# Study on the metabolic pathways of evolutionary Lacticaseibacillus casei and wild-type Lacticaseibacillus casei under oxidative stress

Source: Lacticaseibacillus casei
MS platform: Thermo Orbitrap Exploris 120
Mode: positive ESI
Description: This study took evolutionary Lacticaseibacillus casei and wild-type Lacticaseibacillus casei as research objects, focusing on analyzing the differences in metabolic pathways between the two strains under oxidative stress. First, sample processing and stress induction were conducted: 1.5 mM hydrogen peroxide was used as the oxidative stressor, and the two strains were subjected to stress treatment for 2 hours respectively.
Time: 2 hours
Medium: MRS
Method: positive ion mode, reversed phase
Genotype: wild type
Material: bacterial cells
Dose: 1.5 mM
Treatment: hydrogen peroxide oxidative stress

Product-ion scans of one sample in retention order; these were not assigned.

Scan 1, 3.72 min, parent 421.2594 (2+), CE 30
89.0597 100
99.0441 19
100.0524 4
111.0441 16
113.0596 4
122.0651 12
129.0549 6
131.0703 8
133.0860 71
144.0782 11
155.0703 13
166.0912 7
173.0813 6
175.0966 7
177.1122 17
188.1042 4
195.1224 4
199.0967 4
219.1223 6
261.1328 4
283.1750 3
305.1597 4

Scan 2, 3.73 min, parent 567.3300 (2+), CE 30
125.0598 2
129.0547 2
131.0704 5
133.0860 100
134.0891 4
137.0599 8
139.0752 2
151.0964 4
153.0545 2
155.0702 12
157.0855 2
175.0963 3
177.1122 17
181.0867 2
195.1220 6
199.0966 7
239.1491 4
243.1226 5
283.1753 3
287.1486 4
327.2021 2
331.1753 2

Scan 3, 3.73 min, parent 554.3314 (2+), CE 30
131.0708 6
133.0860 100
134.0893 6
137.0595 6
151.0967 6
155.0700 10
157.0859 2
175.0967 5
177.1123 21
195.1229 9
199.0965 6
200.1393 2
229.1550 4
230.1570 2
239.1489 9
243.1238 4
283.1746 6
287.1491 4
326.2079 14
327.2090 10
331.1736 3
371.2289 2

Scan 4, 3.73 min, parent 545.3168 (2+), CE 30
117.0918 2
125.0599 2
131.0703 6
133.0860 100
134.0893 14
137.0606 7
138.0627 2
151.0969 5
153.0559 2
155.0699 8
156.0747 2
175.0970 3
177.1122 18
178.1150 2
195.1235 7
196.1264 1
199.0973 4
200.1008 2
239.1492 4
243.1225 4
283.1755 3
287.1497 3

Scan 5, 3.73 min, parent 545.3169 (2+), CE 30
117.0910 2
131.0706 6
133.0860 100
134.0896 6
137.0599 8
139.0748 2
151.0968 5
153.0550 2
155.0704 10
157.0880 1
175.0966 5
177.1123 17
195.1228 7
199.0960 7
226.9284 2
239.1494 4
243.1229 5
243.9985 1
283.1747 3
287.1497 5
686.7111 1
738.4753 2

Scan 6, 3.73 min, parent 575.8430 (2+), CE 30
125.0594 2
131.0704 7
133.0860 100
134.0894 3
137.0597 6
151.0970 5
155.0704 10
157.0862 3
175.0954 4
177.1122 20
195.1224 9
199.0953 5
201.1114 2
221.1392 2
239.1489 8
243.1231 6
283.1752 5
287.1492 5
327.2012 2
331.1746 3
371.2257 2
375.2025 2

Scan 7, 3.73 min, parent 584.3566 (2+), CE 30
125.0598 2
131.0702 5
133.0859 100
134.0893 5
137.0599 6
151.0966 5
155.0704 11
157.0864 3
175.0963 6
177.1122 26
195.1228 11
199.0973 7
221.1382 4
239.1484 10
243.1234 6
283.1752 8
287.1494 5
327.2003 5
331.1744 3
371.2261 4
375.2014 2
415.2547 2

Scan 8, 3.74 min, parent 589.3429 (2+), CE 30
125.0597 2
131.0704 8
133.0859 100
134.0895 3
137.0597 10
151.0963 4
155.0702 13
157.0853 3
175.0963 4
177.1121 18
181.0857 2
195.1220 7
199.0961 7
227.1028 2
239.1481 5
243.1232 6
283.1759 2
287.1477 5
331.1750 4
344.1809 3
345.1853 2
375.2041 3

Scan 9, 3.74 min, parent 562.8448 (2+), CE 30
131.0703 9
133.0860 100
134.0895 8
137.0600 5
151.0963 4
155.0698 8
157.0859 2
175.0965 5
177.1122 23
178.1170 3
195.1230 11
199.0961 6
221.1375 3
226.9312 3
239.1489 8
243.1240 5
283.1765 6
287.1495 4
327.2010 3
331.1769 3
371.2278 3
415.2545 4

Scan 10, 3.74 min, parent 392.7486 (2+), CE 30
87.0441 11
89.0597 100
90.0629 3
102.0675 17
102.5693 1
111.0728 1
117.0908 1
124.0807 12
124.5819 1
131.0704 3
133.0859 65
134.0891 2
146.0937 5
155.0991 6
175.0964 1
177.1122 16
221.1375 1

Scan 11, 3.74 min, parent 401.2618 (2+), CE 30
87.0440 10
89.0597 100
90.0629 3
102.0675 19
102.5690 2
111.0727 1
117.0908 1
124.0806 13
130.0861 1
131.0701 3
133.0859 76
134.0894 4
146.0936 7
155.0990 9
155.6010 2
168.1076 2
175.0966 2
177.1120 22
199.1251 3
221.1384 4

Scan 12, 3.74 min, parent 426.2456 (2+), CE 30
90.0627 7
95.0494 4
99.0441 39
100.0521 9
102.0678 4
111.0441 25
113.0600 8
117.0912 5
122.0650 30
124.0809 5
125.0593 6
129.0546 12
131.0704 12
133.0859 100
134.0895 5
137.0598 5
144.0780 19
155.0703 17
166.0912 8
173.0809 7
175.0965 6
177.1119 18

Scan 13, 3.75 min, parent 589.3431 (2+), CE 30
125.0593 2
131.0703 8
133.0859 100
134.0890 6
137.0598 9
151.0970 3
155.0703 11
157.0855 2
175.0968 4
177.1123 17
181.0865 2
195.1229 6
199.0967 6
201.1117 1
239.1492 4
243.1229 5
283.1753 3
287.1493 3
327.2012 2
331.1762 4
375.2007 2
419.2265 1

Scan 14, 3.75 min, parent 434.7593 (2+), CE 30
99.0441 28
100.0528 4
102.0676 4
111.0441 22
113.0597 6
117.0911 3
122.0650 16
125.0598 5
129.0546 9
131.0703 10
133.0860 100
134.0895 3
144.0781 13
155.0703 19
166.0911 7
173.0809 7
175.0964 6
177.1121 21
199.0976 5
219.1225 3
239.1481 3
261.1327 4

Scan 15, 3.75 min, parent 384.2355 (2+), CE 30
87.0440 9
89.0597 100
90.0631 4
102.0675 23
102.5689 3
111.0726 1
124.0807 14
124.5821 2
131.0703 2
133.0860 49
134.0895 2
146.0938 4
153.5990 1
155.0990 3
177.1123 8
221.1387 1
226.9341 1

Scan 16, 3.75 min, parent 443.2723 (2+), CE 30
99.0440 24
111.0441 16
113.0599 5
122.0651 12
125.0599 4
129.0547 8
131.0703 11
133.0860 100
134.0894 5
144.0782 12
155.0703 17
166.0911 9
173.0810 7
175.0969 7
177.1122 24
188.1039 5
199.0971 4
217.1066 4
219.1218 6
239.1487 4
243.1225 4
261.1335 4

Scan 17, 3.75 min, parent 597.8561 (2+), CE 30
131.0705 7
133.0859 100
134.0894 5
137.0600 6
151.0966 5
155.0704 8
157.0858 3
175.0965 5
177.1121 23
178.1159 1
195.1227 9
199.0967 6
219.1221 2
221.1385 2
239.1486 8
243.1229 5
283.1754 6
287.1480 5
327.1990 3
331.1754 3
371.2286 2
375.2026 2

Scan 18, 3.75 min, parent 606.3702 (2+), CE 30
131.0704 6
133.0859 100
134.0897 5
137.0599 6
151.0962 4
155.0703 8
157.0860 2
175.0968 6
177.1123 22
195.1226 8
199.0966 5
221.1382 3
226.9324 2
239.1485 9
243.1221 5
283.1751 7
287.1485 4
327.2029 4
331.1747 3
371.2303 3
375.2032 2
415.2556 2

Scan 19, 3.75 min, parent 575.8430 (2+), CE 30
125.0599 3
129.0547 2
131.0702 8
133.0859 100
134.0895 5
137.0602 7
151.0966 5
155.0703 11
157.0862 4
175.0967 6
177.1120 24
195.1231 11
199.0965 5
221.1394 2
239.1478 9
243.1228 6
283.1748 6
287.1452 2
327.2015 4
331.1744 3
371.2280 3
375.1970 3

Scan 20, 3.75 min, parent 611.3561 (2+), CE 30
127.0754 2
131.0703 7
133.0860 100
134.0894 5
137.0596 8
139.0753 2
151.0965 3
153.0553 2
155.0704 12
157.0863 3
175.0969 4
177.1123 18
181.0862 2
195.1226 5
199.0964 6
239.1489 4
243.1232 5
283.1752 3
287.1488 4
331.1749 4
375.2011 2
419.2261 2

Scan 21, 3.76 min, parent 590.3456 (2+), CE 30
125.0606 2
131.0700 7
132.0740 2
133.0860 100
134.0895 13
135.0905 2
137.0596 9
151.0970 4
155.0705 9
157.0859 2
175.0967 4
177.1118 16
178.1157 5
195.1226 5
199.0969 4
226.9296 3
239.1492 5
240.1514 2
243.1237 4
283.1753 2
287.1501 3
331.1753 3

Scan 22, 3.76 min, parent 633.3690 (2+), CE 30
133.0859 100
134.0889 5
137.0600 7
139.0753 1
151.0973 3
153.0557 2
155.0705 11
157.0860 2
175.0964 4
177.1122 19
181.0876 2
195.1228 5
199.0958 5
201.1139 1
221.1392 1
239.1493 4
243.1236 4
283.1751 3
287.1491 3
331.1746 4
375.2006 3
419.2337 2

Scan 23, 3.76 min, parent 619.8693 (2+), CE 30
131.0705 7
133.0859 100
134.0895 3
137.0598 10
151.0967 3
153.0554 1
155.0702 11
157.0863 3
175.0965 4
177.1122 22
195.1226 8
199.0966 7
221.1383 3
239.1492 9
243.1225 5
283.1759 5
287.1486 5
327.2035 4
331.1751 3
371.2274 2
375.2000 2
419.2270 1

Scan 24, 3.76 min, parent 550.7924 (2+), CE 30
133.0609 8
136.0758 20
155.0816 8
183.1492 15
213.0871 14
217.1335 12
230.1135 100
231.1170 7
235.1440 16
240.1702 3
245.1287 10
252.1344 10
263.1389 8
337.2238 39
338.2271 5
360.1929 4
365.2190 24
366.2226 4
399.2021 6
581.3420 5
594.3278 6
609.3381 6

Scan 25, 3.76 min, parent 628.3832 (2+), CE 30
131.0704 7
133.0860 100
134.0894 4
137.0600 7
151.0967 3
155.0703 9
157.0863 4
175.0966 6
177.1122 25
195.1226 9
199.0965 7
221.1376 3
229.1550 3
239.1491 8
243.1226 7
283.1749 6
287.1478 6
327.2012 4
331.1746 4
371.2276 3
384.2332 3
419.2276 2

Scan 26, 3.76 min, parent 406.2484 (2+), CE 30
87.0441 11
89.0597 100
90.0631 3
102.0675 24
102.5691 2
111.0729 1
115.0753 1
124.0807 13
124.5823 1
131.0708 2
133.0859 56
134.0888 2
144.5941 1
146.0939 4
155.0989 2
177.1121 10
221.1380 1

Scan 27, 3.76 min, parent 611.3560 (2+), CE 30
131.0701 8
133.0859 100
134.0894 13
137.0595 7
151.0968 3
153.0543 2
155.0699 9
156.0744 2
157.0863 3
175.0967 3
177.1119 19
178.1152 2
181.0860 2
195.1221 4
199.0976 5
226.9310 2
239.1485 4
243.1230 3
283.1760 2
287.1486 3
327.2015 2
613.3433 2

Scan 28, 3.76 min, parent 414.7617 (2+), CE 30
87.0440 13
89.0597 100
90.0630 3
102.0676 16
111.0726 2
117.0915 2
124.0807 13
131.0702 3
133.0859 69
134.0892 3
146.0941 5
153.5993 1
155.0988 6
168.1061 1
175.0968 1
177.1121 15
199.1260 1
221.1381 2

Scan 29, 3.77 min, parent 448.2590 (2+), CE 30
95.0491 5
99.0440 32
100.0521 8
102.0676 6
111.0440 22
113.0597 6
117.0911 3
122.0650 22
125.0597 5
129.0548 10
131.0703 11
133.0859 100
134.0899 5
137.0600 3
144.0779 16
155.0702 19
166.0912 9
173.0810 5
175.0968 4
177.1120 16
188.1042 3
199.0966 4

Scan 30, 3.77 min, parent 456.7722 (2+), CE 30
99.0441 29
100.0521 6
111.0441 21
113.0594 7
117.0913 4
122.0649 14
125.0596 5
129.0544 8
131.0704 11
133.0859 100
134.0896 4
144.0782 14
155.0703 17
166.0916 4
173.0811 6
175.0961 6
177.1122 22
188.1044 3
195.1236 4
199.0965 5
239.1487 4
283.1746 3

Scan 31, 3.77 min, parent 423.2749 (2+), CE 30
89.0597 100
90.0630 3
100.5675 1
102.0675 19
111.0726 2
117.0916 1
124.0808 15
124.5829 1
131.0707 4
133.0859 81
134.0891 4
144.5937 1
146.0936 6
155.0989 9
168.1069 2
175.0967 2
177.1122 25
178.1159 1
199.1254 3
221.1385 4
226.9338 1
265.1638 1

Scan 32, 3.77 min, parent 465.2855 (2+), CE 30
99.0440 21
111.0442 19
113.0597 5
122.0648 9
125.0597 5
129.0544 8
131.0706 7
133.0859 100
134.0897 4
137.0600 4
144.0778 10
155.0704 16
166.0911 7
173.0802 7
175.0960 6
177.1121 28
188.1042 4
199.0965 5
219.1217 5
221.1382 4
261.1327 4
327.2014 4

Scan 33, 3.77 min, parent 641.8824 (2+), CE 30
134.0888 20
137.0598 39
139.0757 8
151.0966 14
155.0703 45
157.0863 15
175.0965 28
177.1121 100
195.1224 26
199.0959 29
221.1381 10
239.1489 35
243.1220 25
283.1761 30
287.1502 18
327.2018 15
331.1740 17
371.2275 11
375.2005 11
415.2523 7
419.2267 11
507.2813 9

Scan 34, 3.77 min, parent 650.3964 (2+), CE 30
137.0594 21
151.0968 12
153.0550 7
155.0702 28
157.0858 10
175.0963 16
177.1122 100
178.1158 5
195.1232 24
199.0959 17
221.1383 13
239.1484 28
243.1242 18
283.1758 21
287.1485 17
327.2022 14
331.1741 14
371.2271 11
375.2003 6
415.2517 9
419.2270 8
459.2822 6

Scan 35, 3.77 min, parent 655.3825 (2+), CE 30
137.0594 56
139.0755 8
151.0971 12
153.0542 10
155.0703 55
157.0861 8
175.0965 20
177.1119 100
181.0850 12
195.1223 24
199.0968 26
221.1384 9
239.1488 16
243.1225 26
283.1758 15
287.1480 23
327.2025 7
331.1751 16
375.1998 17
419.2269 13
463.2558 8
507.2781 9

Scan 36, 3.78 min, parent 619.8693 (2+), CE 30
131.0703 5
133.0859 100
134.0889 6
137.0594 6
151.0966 4
155.0705 9
175.0967 4
177.1118 22
181.0872 2
195.1227 8
199.0966 5
221.1383 2
226.9379 2
239.1488 8
240.1537 2
243.1230 4
283.1740 8
287.1487 2
327.2050 3
331.1748 2
371.2279 3
375.2040 2

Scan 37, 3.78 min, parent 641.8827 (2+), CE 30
134.0892 30
137.0597 31
151.0959 9
153.0542 8
155.0704 37
157.0859 15
175.0971 18
177.1123 100
178.1157 10
195.1227 25
199.0970 21
221.1391 15
226.9338 14
239.1483 29
243.1228 21
283.1768 32
287.1493 14
327.2016 15
331.1751 11
371.2260 7
375.2021 11
415.2560 7

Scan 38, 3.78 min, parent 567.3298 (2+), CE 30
125.0601 2
131.0706 8
133.0859 100
134.0895 6
137.0602 4
151.0961 3
155.0704 8
157.0858 2
175.0967 4
177.1124 20
195.1230 4
199.0963 5
209.4403 1
226.9325 1
239.1495 5
243.1222 2
283.1764 2
309.7538 2
327.2034 2
331.1767 2
356.0419 1
446.4259 2

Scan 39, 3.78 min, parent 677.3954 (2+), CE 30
153.0545 5
155.0705 58
157.0865 10
175.0965 24
177.1122 100
178.1158 7
181.0862 7
195.1228 22
199.0962 22
221.1390 13
226.9281 7
239.1487 26
243.1219 22
283.1760 16
287.1487 15
327.2017 8
331.1765 18
371.2279 5
375.1988 21
419.2269 12
463.2511 12
507.2785 6

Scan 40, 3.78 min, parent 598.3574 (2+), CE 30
125.0599 2
131.0702 8
133.0859 100
134.0891 5
137.0598 6
151.0967 3
155.0709 7
157.0859 3
175.0968 4
177.1120 22
178.1156 1
181.0866 1
195.1229 8
199.0967 4
221.1378 2
226.9354 2
239.1490 7
243.1225 3
283.1738 5
287.1495 3
327.2007 3
371.2287 3

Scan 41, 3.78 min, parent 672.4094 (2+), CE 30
151.0965 15
153.0547 8
155.0703 41
157.0857 11
175.0960 21
177.1120 100
181.0866 6
195.1228 28
199.0963 26
221.1391 11
225.1126 8
239.1485 35
243.1230 22
283.1745 30
287.1491 22
327.2027 17
331.1757 14
371.2271 8
375.2012 9
415.2528 9
419.2268 10
459.2800 6

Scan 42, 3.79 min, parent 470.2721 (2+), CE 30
99.0441 33
100.0521 7
102.0675 6
111.0441 21
113.0598 5
117.0913 4
122.0650 24
124.0808 4
125.0598 6
129.0546 10
131.0703 10
133.0859 100
134.0898 4
137.0601 5
144.0779 15
155.0702 16
166.0908 6
173.0804 5
175.0964 6
177.1120 16
195.1224 3
199.0966 3

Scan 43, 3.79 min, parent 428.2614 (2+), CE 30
90.0629 5
100.5676 3
102.0675 44
102.5694 3
111.0727 1
113.0600 1
117.0909 3
122.5805 1
124.0807 25
124.5823 3
130.0862 2
131.0703 5
133.0859 100
134.0896 3
144.5942 2
146.0938 7
153.5991 2
155.0989 7
175.0963 2
177.1119 18
221.1379 1
226.9314 2

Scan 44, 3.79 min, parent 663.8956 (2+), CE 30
139.0760 5
151.0966 10
155.0705 32
157.0863 9
175.0968 13
177.1122 100
178.1175 5
195.1238 20
199.0957 18
221.1382 8
226.9363 11
239.1491 31
243.1233 12
283.1756 19
287.1495 15
302.1512 21
327.2012 14
331.1747 12
371.2258 8
375.2022 11
415.2545 8
419.2278 9

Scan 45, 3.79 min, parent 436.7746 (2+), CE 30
100.5679 2
102.0675 23
102.5698 1
111.0732 2
113.0599 1
117.0911 2
122.5813 1
124.0807 16
124.5827 2
131.0704 5
133.0859 100
133.5883 2
134.0896 4
144.5945 2
146.0935 5
155.0990 7
175.0968 3
177.1122 24
178.1167 2
221.1383 3

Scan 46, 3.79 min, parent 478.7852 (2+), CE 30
100.0521 4
102.0678 3
111.0441 19
113.0595 6
117.0913 4
122.0649 13
125.0600 4
129.0544 8
131.0703 9
133.0859 100
134.0891 5
137.0600 3
144.0786 8
155.0702 14
166.0911 7
173.0806 5
175.0968 4
177.1121 21
195.1227 3
199.0963 4
219.1226 3
221.1389 3

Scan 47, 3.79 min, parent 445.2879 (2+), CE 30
102.0675 20
102.5696 2
117.0913 3
124.0808 15
131.0705 6
133.0860 100
133.5879 2
134.0894 3
146.0937 8
153.5989 2
155.0988 13
155.6009 2
168.1075 2
175.0966 3
175.6126 2
177.1121 33
178.1151 2
195.1234 1
199.1258 4
221.1380 4
265.1643 1
697.3669 2

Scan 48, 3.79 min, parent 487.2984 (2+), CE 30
102.0678 4
111.0441 17
113.0596 6
117.0910 5
122.0651 8
125.0596 4
129.0548 8
131.0704 9
133.0859 100
134.0896 5
137.0603 4
144.0777 9
155.0705 15
166.0910 9
173.0815 5
175.0966 7
177.1121 27
199.0968 4
219.1225 4
221.1384 4
261.1344 4
327.2015 3

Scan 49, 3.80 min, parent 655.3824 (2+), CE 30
137.0597 30
139.0751 8
151.0972 14
155.0702 36
157.0864 9
175.0966 20
177.1121 100
178.1158 15
181.0862 8
195.1216 19
199.0961 14
221.1373 10
226.9295 9
239.1491 19
243.1226 11
283.1761 10
287.1512 10
327.2010 5
331.1744 7
375.1994 6
379.6983 5
419.2269 9

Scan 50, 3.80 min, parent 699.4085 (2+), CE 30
151.0973 11
155.0700 48
157.0855 9
175.0964 19
177.1121 100
178.1159 7
181.0865 8
195.1224 14
199.0965 17
201.1115 7
221.1385 9
226.9272 11
239.1482 23
243.1225 15
283.1758 16
287.1491 19
331.1749 12
371.2285 7
375.2015 12
419.2277 12
463.2522 9
507.2804 7

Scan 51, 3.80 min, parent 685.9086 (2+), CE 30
151.0972 13
155.0699 33
157.0858 8
175.0966 21
177.1122 100
178.1157 7
181.0860 7
195.1225 27
199.0969 16
201.1127 8
219.1227 7
221.1389 13
239.1484 31
243.1227 15
283.1760 26
287.1471 20
327.2018 16
331.1759 18
371.2276 8
375.2010 12
419.2282 9
507.2830 6

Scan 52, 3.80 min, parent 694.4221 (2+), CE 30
151.0966 15
155.0703 28
157.0857 8
175.0966 22
177.1121 100
181.0863 7
195.1224 19
199.0966 20
219.1224 6
221.1386 16
239.1490 29
243.1229 19
283.1753 23
287.1484 16
327.2018 18
331.1753 9
371.2271 8
375.2022 8
415.2548 10
419.2276 8
459.2781 9
463.2530 7

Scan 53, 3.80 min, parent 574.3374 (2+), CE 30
125.0598 2
131.0701 8
133.0859 100
134.0898 4
137.0597 8
151.0965 6
153.0555 3
155.0700 11
157.0860 3
173.0807 2
175.0975 4
177.1121 18
187.1089 2
195.1226 7
199.0956 5
215.1385 6
239.1486 3
243.1220 4
283.1748 2
287.1478 4
331.1763 2
375.2050 2

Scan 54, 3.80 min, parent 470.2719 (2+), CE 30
99.0440 32
100.0518 5
102.0678 8
111.0441 21
113.0600 7
117.0914 3
122.0649 22
124.0813 3
125.0599 5
129.0544 8
131.0704 12
133.0859 100
134.0895 6
137.0599 3
144.0777 13
155.0698 16
166.0914 5
173.0809 3
175.0969 4
177.1120 16
178.1155 3
188.1041 4

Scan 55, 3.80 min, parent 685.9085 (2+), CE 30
151.0974 11
153.0551 5
155.0704 29
157.0860 12
175.0968 15
177.1122 100
178.1149 9
195.1232 22
199.0966 17
221.1379 8
239.1488 23
243.1225 8
283.1747 23
287.1498 15
327.2015 11
331.1747 8
371.2296 8
375.2014 12
415.2530 8
419.2291 8
463.2513 5
507.2798 5

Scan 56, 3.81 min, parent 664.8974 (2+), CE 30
139.0759 8
151.0961 11
155.0703 33
157.0856 9
175.0964 17
177.1123 100
178.1162 10
195.1231 23
199.0957 14
219.1242 6
221.1389 14
222.1438 7
226.9210 6
226.9443 10
239.1486 29
243.1225 13
283.1756 22
287.1482 9
327.2013 19
331.1740 10
371.2263 10
419.2331 6

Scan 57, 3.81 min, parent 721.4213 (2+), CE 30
151.0966 6
153.0547 6
155.0702 44
157.0857 7
175.0959 19
177.1121 100
195.1230 19
199.0968 19
217.1333 8
226.9255 9
239.1490 13
243.1214 19
245.1292 9
283.1749 14
287.1506 19
327.2019 10
331.1755 13
371.2267 8
375.1992 14
419.2303 12
463.2534 14
507.2814 10

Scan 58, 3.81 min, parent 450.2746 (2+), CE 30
100.5679 2
102.0676 40
102.5696 4
111.0732 2
115.0755 2
116.0703 2
117.0913 3
122.5805 1
124.0806 23
124.5823 3
131.0705 5
133.0859 100
134.0893 4
144.5945 2
146.0937 8
153.5987 2
155.0990 5
159.1014 3
175.0969 1
177.1120 21
221.1379 2
226.9411 2

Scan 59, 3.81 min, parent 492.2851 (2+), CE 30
111.0441 20
113.0598 6
117.0911 4
122.0651 16
124.0812 3
125.0600 5
129.0546 9
131.0704 9
133.0859 100
134.0896 4
137.0595 5
144.0780 15
155.0699 15
166.0912 6
173.0808 5
175.0961 4
177.1121 18
188.1044 2
195.1232 2
199.0964 4
243.1224 3
283.1751 3

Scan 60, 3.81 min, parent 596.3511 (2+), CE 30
125.0599 2
129.0548 1
131.0702 7
133.0859 100
134.0894 4
137.0597 8
151.0961 6
153.0547 2
155.0701 13
157.0860 3
175.0967 4
177.1120 18
181.0864 2
195.1224 6
199.0969 6
221.1392 1
226.9368 2
239.1492 4
243.1241 4
283.1735 2
287.1478 4
331.1753 2
